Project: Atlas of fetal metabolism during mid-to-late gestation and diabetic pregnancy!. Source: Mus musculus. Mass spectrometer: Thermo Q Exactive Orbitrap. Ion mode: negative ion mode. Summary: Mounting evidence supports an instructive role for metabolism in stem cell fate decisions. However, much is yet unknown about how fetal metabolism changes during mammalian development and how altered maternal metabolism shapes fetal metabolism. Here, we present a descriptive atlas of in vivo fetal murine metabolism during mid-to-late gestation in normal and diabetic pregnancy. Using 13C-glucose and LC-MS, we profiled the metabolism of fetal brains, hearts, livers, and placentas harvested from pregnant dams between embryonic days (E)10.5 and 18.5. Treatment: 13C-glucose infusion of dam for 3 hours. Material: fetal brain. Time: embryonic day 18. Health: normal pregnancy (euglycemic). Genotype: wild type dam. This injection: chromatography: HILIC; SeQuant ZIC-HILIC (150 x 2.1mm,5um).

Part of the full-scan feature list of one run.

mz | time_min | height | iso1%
201.123 | 2.03 | 7.1e4 | -
273.090 | 2.03 | 6.7e4 | -
182.935 | 2.03 | 6.4e4 | -
165.054 | 2.03 | 6.3e4 | -
93.033 | 2.03 | 3.7e4 | -
160.031 | 2.03 | 3.7e4 | -
243.086 | 2.03 | 3.2e4 | -
187.059 | 2.03 | 3.0e4 | -
172.990 | 2.09 | 1.6e5 | -
188.091 | 2.09 | 1.6e5 | -
139.005 | 2.09 | 4.9e4 | -
280.312 | 2.09 | 4.5e4 | -
876.517 | 2.09 | 1.8e4 | -
182.954 | 2.14 | 7.5e4 | -
904.548 | 2.14 | 2.2e4 | -
179.010 | 2.19 | 1.6e5 | -
91.020 | 2.19 | 1.4e5 | -
106.942 | 2.19 | 6.4e4 | -
242.006 | 2.19 | 5.1e4 | -
253.085 | 2.19 | 4.4e4 | -
102.062 | 2.19 | 3.3e4 | -
105.054 | 2.19 | 2.7e4 | -
166.045 | 2.19 | 2.5e4 | -
349.115 | 2.19 | 1.7e4 | -
103.075 | 2.19 | 1.5e4 | -
271.092 | 2.19 | 1.4e4 | -
116.927 | 2.25 | 7.2e4 | -
118.049 | 2.25 | 5.8e4 | -
231.133 | 2.25 | 4.6e4 | -
149.026 | 2.25 | 3.0e4 | -
184.951 | 2.25 | 2.3e4 | -
209.089 | 2.25 | 2.3e4 | -
189.075 | 2.25 | 2.3e4 | -
206.138 | 2.25 | 1.7e4 | -
237.090 | 2.30 | 1.1e5 | 13
121.023 | 2.30 | 6.7e4 | -
121.031 | 2.30 | 4.7e4 | -
232.117 | 2.30 | 4.0e4 | -
188.033 | 2.30 | 3.1e4 | -
89.041 | 2.30 | 2.0e4 | -
103.013 | 2.30 | 1.6e4 | -
121.037 | 2.30 | 1.5e4 | -
83.012 | 2.30 | 1.2e4 | -
296.081 | 2.35 | 7.5e4 | -
77.038 | 2.35 | 2.6e4 | -
279.231 | 2.35 | 1.7e4 | -
121.024 | 2.40 | 7.1e4 | -
121.032 | 2.40 | 6.6e4 | -
120.993 | 2.40 | 4.5e4 | -
154.035 | 2.40 | 1.6e4 | -
111.043 | 2.40 | 1.0e4 | -
188.985 | 2.46 | 1.6e5 | -
121.042 | 2.46 | 8.1e4 | -
121.034 | 2.46 | 2.9e4 | -
121.046 | 2.46 | 2.8e4 | -
184.987 | 2.46 | 2.0e4 | -
183.064 | 2.46 | 1.5e4 | -
127.013 | 2.46 | 1.5e4 | -
304.077 | 2.51 | 6.4e4 | -
411.186 | 2.51 | 6.3e4 | -
277.058 | 2.51 | 6.2e4 | -
130.929 | 2.51 | 5.7e4 | -
114.935 | 2.51 | 3.4e4 | -
99.007 | 2.51 | 2.9e4 | -
279.055 | 2.51 | 2.1e4 | -
116.933 | 2.51 | 2.0e4 | -
479.212 | 2.51 | 1.7e4 | -
285.071 | 2.51 | 1.5e4 | -
107.932 | 2.51 | 1.4e4 | -
121.039 | 2.56 | 1.8e5 | -
184.966 | 2.56 | 5.6e4 | -
123.900 | 2.56 | 4.6e4 | -
120.992 | 2.56 | 4.0e4 | -
257.076 | 2.56 | 3.4e4 | -
105.934 | 2.56 | 3.1e4 | -
132.866 | 2.56 | 2.9e4 | -
132.928 | 2.56 | 2.5e4 | -
146.026 | 2.56 | 1.9e4 | -
134.863 | 2.56 | 1.8e4 | -
210.006 | 2.62 | 7.6e4 | -
197.021 | 2.62 | 6.1e4 | -
242.981 | 2.62 | 2.5e4 | -
709.348 | 2.62 | 1.5e4 | -
224.091 | 2.62 | 1.4e4 | -
263.064 | 2.62 | 1.3e4 | -
217.107 | 2.62 | 1.3e4 | -
161.080 | 2.62 | 1.1e4 | -
121.063 | 2.67 | 4.0e4 | -
272.017 | 2.67 | 3.6e4 | -
125.898 | 2.67 | 2.2e4 | -
316.043 | 2.67 | 1.7e4 | -
276.053 | 2.67 | 1.5e4 | -
151.049 | 2.72 | 1.3e5 | -
188.055 | 2.72 | 7.3e4 | 12
228.930 | 2.72 | 2.4e4 | -
206.948 | 2.72 | 1.8e4 | -
138.940 | 2.72 | 1.7e4 | -
182.949 | 2.72 | 1.6e4 | -
204.032 | 2.72 | 1.6e4 | -
144.011 | 2.72 | 1.5e4 | -
160.948 | 2.72 | 1.3e4 | -
436.101 | 2.72 | 1.2e4 | -
141.054 | 2.72 | 1.1e4 | -
185.026 | 2.72 | 1.0e4 | -
168.029 | 2.72 | 1.0e4 | -
206.045 | 2.77 | 1.6e5 | -
250.035 | 2.77 | 1.4e5 | -
177.021 | 2.77 | 1.1e5 | 9
122.966 | 2.77 | 7.9e4 | -
187.107 | 2.77 | 4.3e4 | -
355.096 | 2.77 | 3.9e4 | -
199.016 | 2.77 | 3.2e4 | -
138.054 | 2.77 | 2.4e4 | -
231.076 | 2.77 | 1.7e4 | -
188.001 | 2.77 | 1.7e4 | -
156.941 | 2.77 | 1.4e4 | -
165.995 | 2.77 | 1.4e4 | -
377.981 | 2.77 | 1.3e4 | -
154.945 | 2.77 | 1.3e4 | -
278.113 | 2.77 | 1.3e4 | -
184.892 | 2.77 | 1.1e4 | -
140.964 | 2.77 | 1.1e4 | -
284.124 | 2.77 | 1.0e4 | -
113.034 | 2.83 | 1.4e5 | -
377.140 | 2.83 | 6.4e4 | -
290.028 | 2.83 | 5.2e4 | -
188.938 | 2.83 | 5.0e4 | -
215.046 | 2.83 | 4.3e4 | -
312.009 | 2.83 | 3.9e4 | -
140.976 | 2.83 | 3.0e4 | -
421.166 | 2.83 | 2.6e4 | -
204.912 | 2.83 | 2.3e4 | -
266.009 | 2.83 | 2.0e4 | -
106.039 | 2.83 | 1.9e4 | -
343.061 | 2.83 | 1.6e4 | -
100.021 | 2.88 | 2.1e4 | -
151.005 | 2.88 | 2.0e4 | -
126.054 | 2.88 | 1.7e4 | -
217.118 | 2.93 | 9.3e4 | -
217.002 | 2.93 | 8.2e4 | -
192.032 | 2.93 | 3.0e4 | -
168.998 | 2.93 | 2.4e4 | -
284.087 | 2.93 | 1.9e4 | -
152.045 | 2.93 | 1.9e4 | -
88.047 | 2.93 | 1.6e4 | -
268.070 | 2.93 | 1.3e4 | -
175.060 | 2.93 | 1.2e4 | -
89.050 | 2.93 | 1.2e4 | -
255.046 | 2.93 | 1.1e4 | -
133.990 | 2.99 | 1.1e5 | -
162.021 | 2.99 | 7.7e4 | -
290.061 | 2.99 | 5.4e4 | -
397.170 | 2.99 | 4.4e4 | -
263.043 | 2.99 | 4.2e4 | -
182.929 | 2.99 | 3.5e4 | -
197.962 | 2.99 | 3.2e4 | -
252.086 | 2.99 | 2.9e4 | -
218.999 | 2.99 | 2.3e4 | -
166.045 | 2.99 | 2.3e4 | -
258.145 | 2.99 | 2.0e4 | -
164.984 | 2.99 | 1.7e4 | -
230.138 | 2.99 | 1.7e4 | -
264.090 | 2.99 | 1.7e4 | -
265.040 | 2.99 | 1.7e4 | -
119.070 | 2.99 | 1.4e4 | -
125.023 | 2.99 | 1.3e4 | -
115.050 | 2.99 | 1.1e4 | -
460.191 | 3.04 | 3.2e4 | -
158.044 | 3.04 | 2.7e4 | -
249.048 | 3.04 | 2.1e4 | -
77.013 | 3.04 | 1.9e4 | -
292.139 | 3.04 | 1.7e4 | -
120.994 | 3.04 | 1.1e4 | -
704.390 | 3.04 | 1.1e4 | -
164.028 | 3.04 | 1.1e4 | -
361.149 | 3.04 | 9.6e3 | -
182.955 | 3.09 | 7.1e4 | -
255.087 | 3.09 | 4.4e4 | -
222.076 | 3.09 | 3.7e4 | -
182.945 | 3.09 | 2.6e4 | -
215.102 | 3.09 | 2.2e4 | -
281.088 | 3.09 | 2.1e4 | -
186.148 | 3.09 | 1.9e4 | -
100.039 | 3.09 | 1.9e4 | -
160.096 | 3.09 | 1.8e4 | -
182.976 | 3.09 | 1.7e4 | -
465.196 | 3.09 | 1.6e4 | -
314.134 | 3.09 | 1.6e4 | -
218.120 | 3.09 | 1.5e4 | -
225.075 | 3.09 | 1.2e4 | -
330.998 | 3.09 | 1.1e4 | -
199.132 | 3.09 | 1.0e4 | -
136.039 | 3.09 | 1.0e4 | -
311.048 | 3.09 | 1.0e4 | -
169.121 | 3.09 | 1.0e4 | -
446.175 | 3.15 | 1.8e5 | 25
163.070 | 3.15 | 5.6e4 | -
223.074 | 3.15 | 4.4e4 | -
254.079 | 3.15 | 4.4e4 | -
261.042 | 3.15 | 2.4e4 | -
216.069 | 3.15 | 2.1e4 | -
138.986 | 3.15 | 1.5e4 | -
112.002 | 3.15 | 9.4e3 | -
309.111 | 3.20 | 5.6e4 | -
310.114 | 3.20 | 2.8e4 | -
224.081 | 3.20 | 1.9e4 | -
298.912 | 3.20 | 1.8e4 | -
256.076 | 3.20 | 1.7e4 | -
167.044 | 3.20 | 1.7e4 | -
259.013 | 3.20 | 1.4e4 | -
197.956 | 3.20 | 1.1e4 | -
149.045 | 3.26 | 5.3e4 | -
218.093 | 3.26 | 5.2e4 | -
179.033 | 3.26 | 3.8e4 | -
456.233 | 3.26 | 3.8e4 | -
218.187 | 3.26 | 3.3e4 | -
217.073 | 3.26 | 1.6e4 | -
139.013 | 3.26 | 1.4e4 | -
392.118 | 3.26 | 1.3e4 | -
342.133 | 3.26 | 1.3e4 | -
325.106 | 3.26 | 1.3e4 | -
278.040 | 3.26 | 1.1e4 | -
410.040 | 3.26 | 1.0e4 | -
640.275 | 3.26 | 1.0e4 | -
379.170 | 3.26 | 1.0e4 | -
132.011 | 3.31 | 6.9e4 | -
322.075 | 3.31 | 6.8e4 | -
163.016 | 3.31 | 5.9e4 | -
451.171 | 3.31 | 5.6e4 | -
407.145 | 3.31 | 1.5e4 | -
136.006 | 3.31 | 1.4e4 | -
225.086 | 3.31 | 1.3e4 | -
429.126 | 3.31 | 1.3e4 | -
481.175 | 3.31 | 1.3e4 | -
168.988 | 3.31 | 1.1e4 | -
71.048 | 3.31 | 1.1e4 | -
128.070 | 3.31 | 1.0e4 | -
173.956 | 3.31 | 9.9e3 | -
273.075 | 3.31 | 9.2e3 | -
281.097 | 3.36 | 1.6e5 | -
90.017 | 3.36 | 1.5e5 | -
212.001 | 3.36 | 1.0e5 | -
392.067 | 3.36 | 8.2e4 | 16
215.066 | 3.36 | 7.7e4 | -
262.066 | 3.36 | 7.6e4 | -
146.080 | 3.36 | 4.4e4 | -
218.137 | 3.36 | 4.1e4 | -
485.197 | 3.36 | 2.3e4 | -
445.197 | 3.36 | 2.1e4 | -
208.027 | 3.36 | 1.9e4 | -
346.047 | 3.36 | 1.9e4 | -
244.129 | 3.36 | 1.8e4 | -
80.010 | 3.36 | 1.7e4 | -
235.180 | 3.36 | 1.3e4 | -
244.098 | 3.36 | 1.3e4 | -
399.056 | 3.36 | 9.6e3 | -
234.156 | 3.36 | 9.4e3 | -
429.189 | 3.41 | 1.1e5 | 20
184.966 | 3.41 | 5.2e4 | -
459.194 | 3.41 | 4.2e4 | -
266.088 | 3.41 | 4.0e4 | -
400.052 | 3.41 | 3.5e4 | -
257.076 | 3.41 | 3.3e4 | -
218.015 | 3.41 | 3.3e4 | -
207.086 | 3.41 | 3.0e4 | -
256.058 | 3.41 | 2.9e4 | -
218.116 | 3.41 | 2.4e4 | -
321.079 | 3.41 | 1.9e4 | -
218.146 | 3.41 | 1.8e4 | -
344.144 | 3.41 | 1.8e4 | -
236.003 | 3.41 | 1.6e4 | -
184.892 | 3.41 | 1.5e4 | -
303.079 | 3.41 | 1.1e4 | -
218.113 | 3.47 | 4.6e4 | -
243.133 | 3.47 | 4.1e4 | -
180.040 | 3.47 | 3.7e4 | -
256.092 | 3.47 | 3.6e4 | -
219.099 | 3.47 | 2.2e4 | -
165.054 | 3.47 | 1.8e4 | -
184.968 | 3.47 | 1.6e4 | -
166.109 | 3.47 | 1.5e4 | -
142.994 | 3.47 | 1.1e4 | -
144.966 | 3.47 | 1.0e4 | -
88.039 | 3.52 | 6.7e4 | -
243.079 | 3.52 | 3.6e4 | -
218.064 | 3.52 | 2.9e4 | -
167.014 | 3.52 | 2.2e4 | -
120.995 | 3.52 | 1.8e4 | -
221.028 | 3.52 | 1.8e4 | -
200.002 | 3.52 | 1.2e4 | -
435.196 | 3.52 | 1.2e4 | -
122.071 | 3.52 | 1.1e4 | -
269.102 | 3.52 | 1.1e4 | -
231.004 | 3.52 | 9.0e3 | -
180.032 | 3.58 | 1.2e5 | 8
164.001 | 3.58 | 1.0e5 | -
394.090 | 3.58 | 4.8e4 | -
198.953 | 3.58 | 4.4e4 | -
218.111 | 3.58 | 3.8e4 | -
166.022 | 3.58 | 2.9e4 | -
86.023 | 3.58 | 2.2e4 | -
133.059 | 3.58 | 2.0e4 | -
250.977 | 3.58 | 1.8e4 | -
409.181 | 3.58 | 1.7e4 | -
709.013 | 3.58 | 1.3e4 | -
408.113 | 3.63 | 6.2e4 | -
210.984 | 3.63 | 5.1e4 | -
99.007 | 3.63 | 2.7e4 | -
110.974 | 3.63 | 2.6e4 | -
181.025 | 3.63 | 2.6e4 | -
185.012 | 3.63 | 2.5e4 | -
174.054 | 3.63 | 2.3e4 | -
430.094 | 3.63 | 2.2e4 | -
203.102 | 3.63 | 1.9e4 | -
118.021 | 3.63 | 1.9e4 | -
129.998 | 3.63 | 1.3e4 | -
79.955 | 3.68 | 8.9e4 | -
379.013 | 3.68 | 8.0e4 | -
193.080 | 3.68 | 7.5e4 | -
400.090 | 3.68 | 5.4e4 | -
227.991 | 3.68 | 4.1e4 | -
144.065 | 3.68 | 4.0e4 | -
407.108 | 3.68 | 3.3e4 | -
355.059 | 3.68 | 3.1e4 | -
306.025 | 3.68 | 2.9e4 | -
170.019 | 3.68 | 2.7e4 | -
112.039 | 3.68 | 2.6e4 | -
166.073 | 3.68 | 2.5e4 | -
184.951 | 3.68 | 2.5e4 | -
249.999 | 3.68 | 2.2e4 | -
378.009 | 3.68 | 2.1e4 | -
422.071 | 3.68 | 1.8e4 | -
166.030 | 3.68 | 1.8e4 | -
370.953 | 3.68 | 1.6e4 | -
193.026 | 3.68 | 1.5e4 | -
489.099 | 3.68 | 1.5e4 | -
178.992 | 3.68 | 1.2e4 | -
377.041 | 3.68 | 1.2e4 | -
250.994 | 3.68 | 1.1e4 | -
187.998 | 3.74 | 1.6e5 | -
377.104 | 3.74 | 1.2e5 | 14
190.016 | 3.74 | 1.0e5 | -
355.023 | 3.74 | 5.4e4 | -
105.045 | 3.74 | 3.6e4 | -
100.002 | 3.74 | 2.8e4 | -
340.032 | 3.74 | 2.3e4 | -
276.930 | 3.74 | 1.9e4 | -
333.041 | 3.74 | 1.9e4 | -
301.071 | 3.74 | 1.7e4 | -
293.963 | 3.74 | 1.4e4 | -
197.080 | 3.74 | 9.8e3 | -
216.086 | 3.79 | 1.0e5 | -
191.074 | 3.79 | 4.6e4 | -
165.995 | 3.79 | 3.5e4 | -
327.083 | 3.79 | 2.6e4 | -
251.077 | 3.79 | 2.5e4 | -
220.935 | 3.79 | 1.8e4 | -
199.036 | 3.79 | 1.6e4 | -
371.032 | 3.79 | 1.6e4 | -
383.111 | 3.79 | 1.5e4 | -
124.006 | 3.79 | 1.0e4 | -
182.954 | 3.84 | 7.6e4 | -
166.010 | 3.84 | 5.7e4 | -
142.049 | 3.84 | 3.9e4 | -
166.077 | 3.84 | 3.1e4 | -
400.159 | 3.84 | 3.0e4 | -
203.031 | 3.84 | 3.0e4 | -
147.064 | 3.84 | 2.9e4 | -
250.074 | 3.84 | 2.8e4 | -
411.106 | 3.84 | 2.1e4 | -
589.095 | 3.84 | 1.2e4 | -
177.090 | 3.84 | 1.1e4 | -
339.981 | 3.89 | 8.1e4 | -
167.016 | 3.89 | 4.9e4 | -
163.038 | 3.89 | 3.1e4 | -
392.136 | 3.89 | 3.0e4 | -
379.170 | 3.89 | 2.7e4 | -
164.092 | 3.89 | 2.7e4 | -
202.070 | 3.89 | 2.6e4 | -
298.104 | 3.89 | 2.5e4 | -
139.049 | 3.89 | 2.3e4 | -
192.077 | 3.89 | 2.2e4 | -
328.105 | 3.89 | 2.1e4 | -
89.011 | 3.95 | 1.2e5 | -
92.022 | 3.95 | 1.1e5 | -
178.016 | 3.95 | 1.0e5 | -
164.056 | 3.95 | 9.0e4 | -
147.043 | 3.95 | 8.7e4 | -
166.024 | 3.95 | 5.4e4 | -
165.992 | 3.95 | 4.7e4 | -
92.020 | 3.95 | 4.0e4 | -
338.035 | 3.95 | 3.8e4 | -
166.045 | 3.95 | 3.8e4 | -
164.047 | 3.95 | 3.7e4 | -
82.952 | 3.95 | 3.6e4 | -
150.021 | 3.95 | 3.5e4 | -
165.959 | 3.95 | 2.6e4 | -
183.041 | 3.95 | 2.2e4 | -
169.060 | 3.95 | 2.1e4 | -
166.002 | 3.95 | 2.0e4 | -
